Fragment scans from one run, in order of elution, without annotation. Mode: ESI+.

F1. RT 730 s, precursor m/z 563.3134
119.0868|27 / 121.1005|26 / 197.0793|31 / 207.2072|28 / 243.0704|24 / 278.2466|26 / 305.0793|26 / 319.0941|42 / 327.1154|24 / 333.1145|26 / 334.1176|245 / 335.1265|297 / 403.1896|796 / 404.1917|267 / 405.1891|34 / 444.2094|27 / 463.3676|23 / 464.3625|25 / 560.4307|32 / 560.5159|24 / 561.4645|53 / 563.3157|999

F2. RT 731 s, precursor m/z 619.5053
97.1007|28 / 101.0758|25 / 107.0862|47 / 121.0278|32 / 123.0409|33 / 123.0803|27 / 181.1220|27 / 229.0873|28 / 268.0179|27 / 281.1460|29 / 340.1211|31 / 441.2025|25 / 465.3721|51 / 515.8956|42 / 533.4270|42 / 540.0103|34 / 545.4391|34 / 601.5535|28 / 616.4915|34 / 616.5826|65 / 617.4893|866 / 619.5046|999

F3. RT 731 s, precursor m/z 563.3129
97.1015|11 / 278.2478|23 / 282.2769|12 / 334.1156|23 / 335.1266|18 / 403.1887|547 / 404.1917|164 / 548.4796|22 / 560.5106|16 / 561.4732|12 / 563.3135|999

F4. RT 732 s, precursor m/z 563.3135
403.1878|400 / 404.1914|114 / 405.1967|24 / 563.3146|999

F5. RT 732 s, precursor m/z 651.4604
241.0833|94 / 293.1358|96 / 311.1099|83 / 315.1934|245 / 316.1995|78 / 327.1626|216 / 345.1864|102 / 371.2154|107 / 377.2633|78 / 381.1984|78 / 391.2478|88 / 407.2474|89 / 410.2930|113 / 412.3068|185 / 517.4000|105 / 518.4041|118 / 647.4901|94 / 648.2803|110 / 648.4932|314 / 649.3239|77 / 649.4896|230 / 651.4623|999

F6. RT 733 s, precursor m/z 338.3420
85.1014|385 / 93.0719|229 / 97.0986|477 / 109.1021|294 / 111.1153|444 / 115.0367|287 / 115.0733|242 / 121.1021|999 / 123.1219|418 / 125.0169|261 / 135.1149|229 / 137.0584|229 / 142.1207|255 / 148.0554|372 / 160.1249|320 / 213.1105|248 / 229.0977|301 / 259.1026|242 / 264.1149|255 / 277.0674|255 / 279.1204|333 / 321.3205|307

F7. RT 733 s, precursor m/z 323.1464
183.0802|453 / 185.0916|134 / 205.0483|128 / 211.0751|242 / 213.0533|125 / 217.0499|176 / 227.0654|123 / 228.0758|176 / 239.0706|524 / 241.0492|537 / 253.0864|205 / 255.0640|550 / 268.0631|143 / 271.0975|398 / 281.0807|759 / 282.0810|222 / 285.1094|244 / 294.0750|258 / 297.1119|775 / 321.1354|191 / 321.1679|194 / 323.1444|999

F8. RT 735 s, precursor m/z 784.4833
137.0583|31 / 168.0790|26 / 181.0867|38 / 182.0936|60 / 183.1061|30 / 184.1106|34 / 196.1127|149 / 197.1154|48 / 235.1320|36 / 250.1562|83 / 252.1747|999 / 253.1774|165 / 443.2479|68 / 499.3115|181 / 500.3152|77 / 501.3270|117 / 502.3333|37 / 712.2986|25 / 713.3062|29 / 781.3663|27 / 782.3766|29 / 782.4690|28

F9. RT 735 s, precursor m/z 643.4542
101.0693|163 / 221.0781|74 / 228.0996|45 / 238.1125|53 / 259.1289|42 / 313.2791|75 / 327.1411|43 / 331.1872|130 / 332.1924|43 / 337.2805|41 / 339.1573|48 / 387.2188|128 / 403.1863|46 / 443.2180|39 / 445.4073|41 / 541.7526|46 / 619.9062|41 / 640.3304|61 / 641.4312|57 / 641.5146|44 / 641.6413|41 / 643.4540|999

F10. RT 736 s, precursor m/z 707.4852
147.0801|17 / 184.0681|16 / 187.0451|17 / 202.1771|15 / 213.1599|16 / 226.0386|20 / 234.1985|15 / 305.0717|15 / 313.1462|26 / 329.1656|17 / 343.1825|17 / 355.1728|17 / 373.2312|34 / 375.2474|25 / 503.3213|15 / 506.8586|17 / 577.5111|16 / 705.3608|22 / 705.4216|23 / 705.4659|18 / 705.5519|18 / 707.4858|999

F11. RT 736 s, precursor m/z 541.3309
97.1009|44 / 181.0821|37 / 237.1124|48 / 256.2608|37 / 272.0569|55 / 281.0788|999 / 282.0834|119 / 282.2784|47 / 283.2778|42 / 299.0878|207 / 309.1505|73 / 313.1434|127 / 322.2503|39 / 335.1281|107 / 359.1922|37 / 381.2089|333 / 382.2101|56 / 481.2051|42 / 539.1698|78 / 539.2102|47 / 539.2557|121 / 539.3137|829

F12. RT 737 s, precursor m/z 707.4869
79.0019|10 / 171.0409|9 / 179.1046|10 / 197.0755|8 / 201.1617|11 / 235.1359|13 / 265.0108|9 / 294.1382|10 / 299.1662|9 / 354.4160|9 / 373.2355|22 / 375.2557|28 / 381.1618|8 / 381.2021|10 / 471.4472|8 / 537.4725|13 / 704.4816|11 / 705.3869|10 / 705.4496|15 / 705.5124|13 / 705.5698|12 / 707.4868|999

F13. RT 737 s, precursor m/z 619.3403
123.9965|26 / 170.0720|33 / 191.1092|29 / 209.0783|41 / 219.1346|26 / 307.1125|31 / 325.3021|29 / 359.2467|28 / 403.1855|103 / 404.1955|61 / 405.1835|39 / 431.3189|32 / 432.2715|28 / 539.9911|68 / 573.2633|28 / 603.5453|38 / 615.5830|89 / 616.5880|167 / 617.3148|38 / 617.4885|252 / 617.5927|85 / 619.3426|999

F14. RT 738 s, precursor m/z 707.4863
121.1002|31 / 127.0375|21 / 163.0781|23 / 166.0992|19 / 183.1001|21 / 193.1698|18 / 235.0730|21 / 259.1693|20 / 297.1443|23 / 311.1649|23 / 327.1488|22 / 327.1765|20 / 335.1422|30 / 339.2905|19 / 375.2441|42 / 375.2751|28 / 381.2040|43 / 405.2019|23 / 421.3365|20 / 704.3641|28 / 705.5219|27 / 707.4842|999

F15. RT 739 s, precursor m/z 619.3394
101.0709|50 / 117.0253|28 / 209.0804|52 / 259.0936|49 / 311.2957|31 / 381.2078|28 / 403.1889|134 / 404.1969|55 / 477.3492|30 / 552.2841|38 / 553.2856|27 / 563.2662|36 / 585.5208|25 / 615.5099|43 / 615.5788|63 / 616.4667|68 / 616.4963|74 / 616.5806|184 / 617.3271|33 / 617.4911|240 / 617.5874|70 / 619.3438|999

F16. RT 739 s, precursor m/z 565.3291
153.1252|43 / 195.1035|43 / 209.0785|43 / 215.0667|38 / 280.0783|39 / 282.2752|105 / 295.0509|36 / 334.1199|120 / 335.1216|116 / 336.1294|40 / 403.1870|577 / 404.1896|143 / 405.1960|54 / 495.2445|51 / 546.4861|38 / 547.3085|36 / 549.4853|53 / 563.2439|43 / 563.3123|519 / 563.4125|53 / 563.4662|49 / 565.3290|999

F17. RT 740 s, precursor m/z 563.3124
159.1172|22 / 165.0885|20 / 166.0498|36 / 280.2658|32 / 284.3004|27 / 292.1729|20 / 310.3016|26 / 311.3111|24 / 312.3318|23 / 334.1352|23 / 375.1718|31 / 397.2600|26 / 403.1872|920 / 404.1951|307 / 405.1861|69 / 406.2041|40 / 444.2094|23 / 547.5043|20 / 560.5222|37 / 561.3232|21 / 561.4354|35 / 563.3149|999

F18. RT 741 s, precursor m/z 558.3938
79.0546|36 / 81.0677|44 / 107.0845|41 / 121.0278|186 / 135.1196|45 / 150.0555|94 / 161.1320|29 / 163.1472|136 / 166.0499|507 / 167.0542|47 / 234.1055|27 / 253.1027|27 / 310.1797|29 / 328.1909|93 / 337.1592|27 / 363.1549|28 / 396.2553|835 / 397.2585|270 / 398.2527|49 / 403.1868|999 / 404.1992|82 / 558.3981|115

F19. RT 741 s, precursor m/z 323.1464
168.0561|132 / 185.0572|111 / 211.0724|202 / 225.0953|116 / 239.0694|249 / 241.0527|251 / 241.0867|106 / 243.0665|273 / 253.0851|186 / 254.1080|106 / 255.0636|265 / 270.0802|105 / 271.0917|113 / 281.0786|999 / 282.0832|187 / 285.1160|216 / 294.0777|227 / 297.1109|500 / 299.0843|124 / 311.1253|152 / 321.1266|172 / 323.1422|807

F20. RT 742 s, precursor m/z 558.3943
81.0692|36 / 95.0852|24 / 107.0839|38 / 121.0286|137 / 121.1004|33 / 150.0526|22 / 161.1327|24 / 163.1474|42 / 166.0493|239 / 206.1540|21 / 328.1913|81 / 329.2027|45 / 396.2528|563 / 397.2594|151 / 398.2643|27 / 403.1883|999 / 404.1920|47 / 421.1935|20 / 558.3950|82

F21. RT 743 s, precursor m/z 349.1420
99.0413|53 / 112.9915|53 / 123.0403|48 / 123.0819|31 / 167.0390|27 / 179.1407|38 / 186.0616|38 / 212.1014|39 / 237.1158|41 / 243.0701|32 / 245.0776|28 / 248.0688|30 / 248.1731|30 / 260.1731|37 / 271.0028|31 / 289.0157|52 / 290.1593|29 / 293.1998|37 / 311.1243|32 / 347.1787|35 / 347.2505|85 / 349.1437|999

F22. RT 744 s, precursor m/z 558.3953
81.0705|67 / 107.0862|56 / 121.0294|276 / 123.0400|45 / 150.0555|59 / 166.0510|506 / 234.1167|39 / 253.1081|34 / 295.1627|34 / 313.1526|45 / 327.1556|60 / 329.1950|66 / 339.1119|36 / 396.2536|772 / 397.2025|47 / 397.2599|209 / 398.2755|58 / 403.1885|999 / 443.1937|36 / 555.2924|114 / 556.2785|66 / 558.3975|525

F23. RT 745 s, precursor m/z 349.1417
95.0868|32 / 120.9555|43 / 127.0797|29 / 131.0719|46 / 195.0880|37 / 207.1714|32 / 213.0563|32 / 217.0724|38 / 242.8436|28 / 244.1186|29 / 249.0777|28 / 261.0573|36 / 277.1051|36 / 282.1394|36 / 305.8291|40 / 308.1933|29 / 311.1347|41 / 327.2344|50 / 332.1818|36 / 347.1770|69 / 347.2516|52 / 349.1436|999

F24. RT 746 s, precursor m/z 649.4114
145.0572|73 / 153.1605|48 / 229.0927|41 / 243.0668|66 / 245.0829|56 / 251.2377|46 / 257.0794|241 / 265.0928|49 / 271.0957|64 / 308.2595|218 / 313.1439|999 / 314.1462|242 / 327.1512|55 / 395.2966|76 / 412.3012|46 / 413.2923|48 / 609.2753|64 / 646.4869|73 / 647.3195|39 / 647.3635|44 / 647.4109|45 / 649.4162|86

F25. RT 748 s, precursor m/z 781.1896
123.0418|46 / 223.0625|33 / 225.0376|45 / 252.1777|115 / 293.1526|34 / 299.0576|55 / 300.0651|32 / 331.1490|31 / 355.0641|35 / 371.1018|38 / 373.1020|40 / 402.1779|37 / 446.1249|54 / 670.2504|31 / 697.2828|120 / 698.2773|49 / 712.3043|117 / 713.3109|65 / 714.3035|42 / 779.4017|59 / 779.4877|45 / 781.1878|999

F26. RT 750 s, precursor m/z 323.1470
173.0569|109 / 183.0804|128 / 193.0823|83 / 209.0799|74 / 211.0802|107 / 213.0534|226 / 227.0685|94 / 239.0717|110 / 241.0481|101 / 243.0679|76 / 255.0607|193 / 259.1025|105 / 271.1057|76 / 281.0797|603 / 282.0807|145 / 294.0802|94 / 297.1128|157 / 299.0894|137 / 309.0946|64 / 311.1341|135 / 321.1676|78 / 323.1480|999

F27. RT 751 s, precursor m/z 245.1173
86.0985|39 / 115.0136|41 / 131.0499|177 / 132.0494|59 / 148.0820|48 / 152.0667|55 / 153.0775|44 / 159.0452|66 / 164.0948|41 / 167.0877|72 / 175.0718|47 / 176.0498|44 / 187.0420|94 / 188.9837|37 / 189.0559|925 / 190.0627|76 / 191.1476|40 / 201.0481|51 / 213.0856|37 / 228.0927|39 / 233.9009|39 / 245.1187|999

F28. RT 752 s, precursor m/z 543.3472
223.0907|64 / 272.0525|72 / 282.0823|130 / 283.0948|62 / 313.1441|136 / 325.1406|160 / 339.1618|132 / 340.1599|79 / 363.1952|60 / 381.2065|999 / 382.2067|272 / 383.2090|91 / 475.2843|70 / 476.2911|83 / 526.4412|77 / 526.5253|61 / 540.3193|193 / 540.5198|75 / 541.2666|121 / 541.3138|125 / 541.5346|61 / 543.3453|583

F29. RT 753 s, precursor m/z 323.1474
185.0633|84 / 209.0770|100 / 213.0532|78 / 217.0506|96 / 225.0929|101 / 226.0625|92 / 227.0710|179 / 239.0727|153 / 241.0507|201 / 241.0756|87 / 253.0842|121 / 255.0655|286 / 271.0957|299 / 281.0779|913 / 282.0807|216 / 285.1096|275 / 294.0748|203 / 297.1109|245 / 299.0887|129 / 311.1282|163 / 321.1743|94 / 323.1464|999

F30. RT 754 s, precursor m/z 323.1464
110.0356|61 / 137.0560|66 / 165.0687|60 / 183.0798|133 / 185.0575|81 / 213.0566|166 / 229.0513|82 / 239.0687|275 / 241.0509|234 / 253.0857|155 / 255.0632|152 / 259.0959|61 / 271.0981|130 / 281.0793|999 / 282.0807|193 / 285.1093|66 / 294.0728|86 / 297.1091|216 / 299.0896|112 / 311.1260|128 / 321.1395|72 / 323.1486|950

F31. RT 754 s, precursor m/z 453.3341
123.0406|27 / 144.1015|17 / 173.0581|18 / 187.0371|685 / 188.0410|73 / 195.1038|19 / 195.9961|17 / 209.0831|17 / 239.0930|21 / 244.0690|24 / 249.1075|25 / 258.0957|18 / 259.0963|47 / 265.1438|27 / 281.1243|21 / 295.1653|17 / 337.2388|18 / 339.1316|18 / 354.2291|26 / 451.2218|56 / 451.2712|53 / 453.3336|999

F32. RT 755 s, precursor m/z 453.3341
137.0563|13 / 187.0369|493 / 188.0403|75 / 189.0411|14 / 205.0471|19 / 229.0847|27 / 258.0927|10 / 411.1314|13 / 436.4181|15 / 451.2076|25 / 451.2384|19 / 453.3343|999

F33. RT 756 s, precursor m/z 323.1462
155.0804|118 / 168.0547|121 / 203.0351|130 / 211.0770|315 / 229.0497|104 / 238.0966|97 / 239.0731|448 / 241.0493|428 / 243.0875|131 / 253.0882|286 / 255.0647|414 / 271.1005|264 / 280.1056|99 / 281.0784|999 / 282.0798|124 / 285.1111|237 / 294.0717|160 / 297.1120|343 / 299.0883|109 / 309.1002|152 / 321.1468|95 / 323.1474|771

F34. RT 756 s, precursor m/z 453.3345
107.0855|13 / 123.0372|11 / 179.0658|14 / 187.0368|485 / 188.0407|58 / 193.0806|11 / 197.0769|12 / 209.0763|12 / 221.0783|13 / 223.0914|13 / 229.0879|40 / 243.0662|10 / 267.1176|10 / 327.1805|11 / 391.2870|10 / 451.2296|51 / 451.2717|19 / 453.3349|999

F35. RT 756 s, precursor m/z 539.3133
237.1132|31 / 241.0863|30 / 257.0792|29 / 259.0914|30 / 269.0784|61 / 281.0811|367 / 282.0754|43 / 282.2784|160 / 283.2761|28 / 299.0898|47 / 299.3058|39 / 313.1484|72 / 325.1458|113 / 339.1573|93 / 353.2093|53 / 381.2062|715 / 382.2119|189 / 403.1884|28 / 469.3726|31 / 537.2808|59 / 537.5484|29 / 539.3127|999

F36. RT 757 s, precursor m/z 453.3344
123.0447|25 / 181.0811|22 / 187.0367|857 / 188.0404|97 / 189.0368|20 / 205.0469|59 / 209.0786|21 / 221.1111|20 / 228.0370|30 / 232.9843|22 / 282.1460|25 / 305.2013|18 / 451.1640|29 / 451.1921|32 / 451.2221|46 / 453.3341|999

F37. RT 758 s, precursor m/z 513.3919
123.0411|54 / 125.0631|39 / 149.1329|90 / 165.0534|57 / 179.0627|59 / 181.0832|52 / 183.0592|40 / 183.1013|42 / 193.0471|40 / 201.0584|44 / 207.0932|58 / 251.0673|45 / 253.1099|53 / 255.1201|53 / 259.0995|178 / 282.0774|115 / 299.0905|52 / 325.7953|53 / 377.2657|999 / 378.2689|121 / 511.2504|148 / 511.2880|108

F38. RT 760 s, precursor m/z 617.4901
109.1000|46 / 142.9362|44 / 181.0856|38 / 211.0975|100 / 259.1097|37 / 295.1198|41 / 335.2547|46 / 341.3035|94 / 365.2654|48 / 395.2614|38 / 407.3686|38 / 451.2169|49 / 614.2361|81 / 614.4786|38 / 614.5106|50 / 614.5422|41 / 615.3708|39 / 615.4299|75 / 615.4772|88 / 615.5250|55 / 615.5811|111 / 617.4896|999

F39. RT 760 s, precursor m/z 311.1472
80.0236|138 / 123.0418|373 / 125.0220|354 / 154.0669|134 / 159.9811|130 / 181.0857|164 / 190.0792|157 / 193.9402|157 / 213.0577|276 / 215.0350|145 / 229.0868|194 / 237.1065|332 / 239.0674|276 / 243.0691|209 / 251.0713|186 / 251.1112|134 / 251.1298|145 / 258.0940|134 / 271.1290|231 / 301.0135|134 / 309.1416|656 / 311.1518|999

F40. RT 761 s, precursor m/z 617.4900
101.0701|52 / 123.0403|99 / 138.0627|57 / 195.0972|92 / 243.0276|66 / 259.0790|52 / 302.1031|90 / 357.1522|57 / 360.3299|52 / 365.2701|126 / 397.1861|65 / 561.1480|73 / 614.5029|75 / 615.2045|70 / 615.2402|87 / 615.2935|137 / 615.3813|50 / 615.4228|53 / 615.4731|53 / 615.5341|156 / 615.5792|321 / 617.4954|999

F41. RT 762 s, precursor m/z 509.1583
119.0865|78 / 123.0407|177 / 178.0245|62 / 193.1267|99 / 195.1000|96 / 236.2417|73 / 239.9675|64 / 251.0706|368 / 252.0711|143 / 265.0906|92 / 275.0782|67 / 279.1248|76 / 281.0798|999 / 282.0831|332 / 299.0613|76 / 299.0937|216 / 311.3004|62 / 349.1610|85 / 369.1470|71 / 381.1855|68 / 507.1671|160 / 507.2563|132

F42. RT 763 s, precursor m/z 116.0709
92.9471|116 / 116.0707|999

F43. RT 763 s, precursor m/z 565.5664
254.2450|84 / 264.2680|136 / 276.2686|942 / 277.2700|213 / 281.2950|121 / 282.2809|999 / 283.2849|215 / 294.2793|111 / 299.3076|247 / 309.3250|97 / 310.3117|872 / 311.3154|254 / 327.3382|142 / 463.3543|160 / 464.3569|91 / 518.4851|97 / 530.4867|192 / 531.4984|153 / 548.5074|807 / 549.5094|353 / 563.2751|97 / 565.5703|848

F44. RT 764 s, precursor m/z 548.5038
95.0731|122 / 96.0775|170 / 119.0894|127 / 122.0339|124 / 123.1182|162 / 222.1203|122 / 243.0676|130 / 247.2402|122 / 253.7289|116 / 256.2164|151 / 276.2683|999 / 277.2708|259 / 294.2765|273 / 299.3554|132 / 410.2610|124 / 413.3088|213 / 530.4838|116 / 531.4942|175 / 545.3421|135 / 545.3914|122 / 545.4803|122 / 548.5107|648

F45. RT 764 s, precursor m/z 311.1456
79.0549|101 / 109.0985|93 / 123.0471|165 / 139.9718|108 / 181.0736|96 / 187.0368|142 / 188.0677|86 / 189.0598|174 / 203.1086|113 / 211.0629|177 / 215.0244|103 / 237.1112|194 / 242.8469|93 / 251.0958|88 / 253.1044|86 / 257.0845|137 / 259.0977|167 / 271.0970|209 / 286.0084|110 / 304.0363|137 / 309.1356|290 / 311.1437|999

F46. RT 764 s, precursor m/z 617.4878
109.1041|120 / 163.1479|63 / 169.0809|66 / 181.0760|63 / 196.0986|88 / 259.0969|108 / 261.1845|63 / 269.0816|65 / 269.1381|65 / 311.1741|87 / 365.2579|92 / 368.1579|68 / 448.8867|74 / 499.0005|74 / 614.2424|123 / 614.4976|65 / 615.2800|76 / 615.3319|110 / 615.4736|76 / 615.5301|88 / 615.5817|277 / 617.4872|999

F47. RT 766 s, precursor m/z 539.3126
180.1115|55 / 195.0595|71 / 221.1082|55 / 225.0761|59 / 228.7898|49 / 229.0856|58 / 252.1702|49 / 253.1759|64 / 281.0779|574 / 281.2925|54 / 282.0846|147 / 282.2811|118 / 284.2901|49 / 299.0894|201 / 299.3072|85 / 317.2484|46 / 403.1911|71 / 411.2265|51 / 537.2881|115 / 537.3221|78 / 537.5317|101 / 539.3133|999

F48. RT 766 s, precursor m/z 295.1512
117.9489|151 / 123.0419|244 / 129.0677|139 / 150.8767|139 / 153.0621|170 / 165.0512|116 / 175.0344|143 / 179.1028|124 / 180.0779|256 / 185.0574|116 / 207.1408|174 / 209.0883|170 / 213.0553|128 / 221.1130|228 / 224.1279|120 / 236.1419|321 / 237.1093|356 / 249.9769|139 / 265.7859|128 / 275.2643|120 / 293.1660|333 / 295.1529|999

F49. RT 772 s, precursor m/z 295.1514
90.9741|116 / 123.0401|297 / 123.0796|140 / 131.0554|169 / 141.9858|157 / 179.0664|400 / 195.1023|231 / 209.0578|178 / 212.0441|182 / 213.0502|256 / 222.0690|116 / 223.1161|116 / 227.9583|219 / 235.1341|442 / 237.1089|347 / 241.0854|161 / 249.1042|136 / 252.0718|186 / 263.9886|124 / 266.1786|173 / 286.0142|145 / 295.1552|999

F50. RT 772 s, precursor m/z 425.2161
109.1033|404 / 121.0640|271 / 123.0413|734 / 124.0420|364 / 153.0912|337 / 161.0537|351 / 177.0836|542 / 179.1007|384 / 219.0976|304 / 230.0831|311 / 237.1104|384 / 243.0650|390 / 253.1044|284 / 266.1065|284 / 267.2662|423 / 295.1532|278 / 325.1573|324 / 349.1520|370 / 363.2564|357 / 375.1977|331 / 379.7682|271 / 423.2070|999

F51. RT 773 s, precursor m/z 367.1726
124.0452|205 / 137.0572|858 / 138.0611|278 / 155.0683|195 / 175.0388|180 / 181.0812|322 / 197.0757|224 / 221.1207|185 / 223.0987|190 / 225.1799|180 / 235.1339|327 / 237.1083|687 / 238.1542|171 / 248.1332|195 / 249.1071|171 / 249.1508|171 / 251.1214|180 / 263.1975|219 / 297.1156|171 / 298.0697|195 / 365.1953|999 / 365.2406|239

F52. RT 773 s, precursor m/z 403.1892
96.0872|173 / 122.0720|207 / 123.0415|223 / 137.0550|413 / 151.0422|169 / 197.0761|152 / 198.0883|156 / 213.1158|152 / 230.0603|148 / 237.1070|249 / 251.1303|257 / 255.1089|152 / 287.1322|160 / 306.0638|152 / 334.1185|607 / 335.1287|421 / 337.1411|236 / 360.1075|173 / 375.2176|148 / 401.1828|632 / 401.2151|384 / 403.1926|999

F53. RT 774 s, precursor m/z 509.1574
121.0991|79 / 122.9640|60 / 155.0675|83 / 181.0817|87 / 208.0770|74 / 251.0682|264 / 252.0684|73 / 265.0841|67 / 270.0842|87 / 281.0809|999 / 282.0852|175 / 299.0941|261 / 311.1451|64 / 345.0838|58 / 355.0916|64 / 442.1860|57 / 447.2675|90 / 457.2264|60 / 507.1715|259 / 507.2369|117 / 507.2912|90 / 507.3609|74

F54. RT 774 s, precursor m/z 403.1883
87.0849|107 / 117.9576|113 / 174.9841|110 / 183.0586|122 / 194.9920|113 / 197.0878|267 / 211.0997|99 / 231.0384|107 / 257.0646|165 / 257.9945|105 / 284.1536|142 / 327.1433|105 / 334.1161|456 / 335.1283|517 / 336.1219|148 / 353.1329|110 / 400.9592|99 / 401.0135|102 / 401.0980|168 / 401.1783|447 / 401.2564|134 / 403.1908|999

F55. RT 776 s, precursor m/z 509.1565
111.0804|114 / 123.0421|80 / 137.0577|79 / 235.1291|191 / 239.0934|79 / 251.0681|520 / 252.0672|79 / 256.2596|93 / 263.1738|75 / 265.0843|93 / 281.0755|999 / 282.0789|365 / 283.2677|82 / 287.0797|82 / 295.1525|118 / 299.0926|107 / 304.2045|86 / 437.2426|77 / 449.2113|79 / 471.7997|93 / 507.1523|89 / 507.3318|114

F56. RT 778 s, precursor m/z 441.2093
121.0642|148 / 123.0387|142 / 124.0427|151 / 149.0228|206 / 153.0499|171 / 179.0723|191 / 191.1046|139 / 197.0841|217 / 235.1271|226 / 237.1062|127 / 251.1266|209 / 253.1061|153 / 255.1197|266 / 295.1597|153 / 321.2187|142 / 381.1735|127 / 403.1925|165 / 422.0230|162 / 439.1931|669 / 439.2269|463 / 439.3501|127 / 441.2097|999

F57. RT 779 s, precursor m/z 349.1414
93.0689|26 / 114.0659|18 / 123.0783|20 / 163.0789|19 / 179.1465|25 / 186.1273|18 / 193.0828|20 / 194.0492|20 / 217.1350|21 / 233.1842|19 / 242.7261|21 / 245.1176|17 / 289.1382|30 / 290.1326|18 / 290.2022|19 / 314.1015|19 / 332.0079|23 / 347.1524|33 / 347.2005|25 / 347.2384|17 / 347.2722|25 / 349.1439|999

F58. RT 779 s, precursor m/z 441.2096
123.0424|514 / 137.0542|144 / 164.0794|208 / 177.0902|183 / 179.0694|172 / 179.0851|183 / 180.9400|172 / 197.0820|398 / 237.1057|176 / 238.1122|183 / 243.0660|172 / 253.1038|165 / 335.1252|183 / 365.2700|151 / 378.1637|148 / 380.3137|179 / 403.1831|324 / 424.8010|208 / 439.2060|267 / 439.2277|394 / 439.2876|208 / 441.2092|999

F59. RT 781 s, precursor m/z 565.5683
95.0863|87 / 137.0589|96 / 179.0743|52 / 209.0733|89 / 281.2999|144 / 282.2771|606 / 283.2872|141 / 284.2854|85 / 299.3085|63 / 309.3292|173 / 310.3117|586 / 311.3108|117 / 327.1520|58 / 327.3408|173 / 349.2734|53 / 544.5261|75 / 545.5247|53 / 562.4064|91 / 563.3205|179 / 563.3598|57 / 563.4250|91 / 565.5702|999

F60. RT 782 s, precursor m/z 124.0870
95.0865|70 / 112.0140|70 / 115.9632|130 / 124.0888|999

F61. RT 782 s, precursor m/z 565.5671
81.0682|71 / 135.1156|77 / 197.0849|152 / 213.0088|77 / 223.0941|107 / 249.1125|103 / 282.2826|613 / 283.2840|198 / 292.2593|136 / 299.3040|300 / 309.3298|282 / 310.3105|593 / 311.3102|97 / 323.1487|80 / 327.3487|146 / 328.3511|85 / 437.2115|80 / 521.0061|86 / 563.3151|121 / 563.3521|101 / 563.4126|238 / 565.5692|999

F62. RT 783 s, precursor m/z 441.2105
101.0745|179 / 111.0096|158 / 116.0675|231 / 123.0413|644 / 137.0579|258 / 165.0867|190 / 169.0491|241 / 175.1461|162 / 181.0850|210 / 193.1235|196 / 195.0970|344 / 197.0784|238 / 237.1149|162 / 251.1185|186 / 263.0959|186 / 295.1652|169 / 403.1848|307 / 438.2396|172 / 439.1994|376 / 439.2333|486 / 439.4083|227 / 441.2089|999

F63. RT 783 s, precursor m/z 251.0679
82.9453|109 / 90.9771|134 / 125.0716|113 / 137.0585|80 / 158.9657|51 / 175.1026|127 / 181.0829|84 / 184.1187|113 / 184.8920|113 / 193.0872|425 / 194.0955|127 / 197.1319|91 / 212.0084|163 / 222.1320|84 / 234.0002|193 / 235.1534|87 / 249.1081|65 / 251.0657|999

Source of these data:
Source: Citrus sinensis
MS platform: maXis 4G
Preparation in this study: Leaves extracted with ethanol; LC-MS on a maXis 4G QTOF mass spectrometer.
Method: maXis 4G LC-MS
Extract: ethanol
Material: leaf
Dataset: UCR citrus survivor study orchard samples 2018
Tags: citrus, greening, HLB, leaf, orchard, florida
